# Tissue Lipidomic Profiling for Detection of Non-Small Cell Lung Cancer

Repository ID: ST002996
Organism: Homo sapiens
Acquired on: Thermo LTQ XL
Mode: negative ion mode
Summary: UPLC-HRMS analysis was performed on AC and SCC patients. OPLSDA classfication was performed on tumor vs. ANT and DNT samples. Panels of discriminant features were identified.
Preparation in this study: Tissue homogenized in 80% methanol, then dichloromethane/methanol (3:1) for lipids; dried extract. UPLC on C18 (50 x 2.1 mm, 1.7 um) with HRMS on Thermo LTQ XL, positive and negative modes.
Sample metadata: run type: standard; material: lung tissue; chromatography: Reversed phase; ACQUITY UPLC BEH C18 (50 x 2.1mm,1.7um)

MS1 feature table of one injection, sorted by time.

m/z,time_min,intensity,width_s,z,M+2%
149.982,2.91,1.7e4,32,-,-
124.039,2.91,1.4e4,42,-,-
133.003,2.91,1.3e4,13,-,-
166.040,2.91,1.2e4,24,-,-
867.129,2.91,9.9e3,6,-,-
264.766,2.93,2.4e4,39,-,-
170.018,2.93,1.8e4,189,-,-
169.833,2.93,1.7e4,62,-,-
211.061,2.93,1.3e4,10,-,-
166.050,2.93,1.3e4,24,-,-
183.003,2.95,1.9e4,201,-,-
201.041,2.95,1.7e4,56,-,-
168.029,2.95,1.5e4,95,-,-
165.054,2.95,1.4e4,21,-,-
219.014,2.95,1.2e4,20,-,-
127.997,2.95,1.2e4,8,-,-
331.106,2.95,1.1e4,8,-,-
199.025,2.95,1.1e4,7,-,-
174.860,2.95,9.9e3,9,-,-
241.144,2.97,1.7e4,50,-,-
403.264,2.97,1.6e4,14,-,-
178.864,2.97,1.6e4,37,-,-
226.892,2.97,1.5e4,25,-,-
209.046,2.97,1.4e4,11,-,-
164.894,2.97,1.3e4,20,-,-
446.905,2.99,1.7e4,85,-,-
383.189,2.99,1.3e4,7,-,-
445.239,2.99,1.2e4,6,-,-
133.014,2.99,1.1e4,7,-,-
201.076,3.01,1.7e4,42,-,-
700.907,3.01,1.6e4,19,-,-
407.168,3.03,2.0e4,23,-,-
122.893,3.03,2.0e4,6,-,-
221.800,3.03,1.7e4,26,-,-
119.000,3.03,1.7e4,17,-,-
138.859,3.03,1.5e4,29,-,-
137.038,3.03,1.4e4,36,-,-
182.987,3.03,1.3e4,14,-,-
165.029,3.03,1.1e4,32,-,-
156.065,3.03,1.1e4,7,-,-
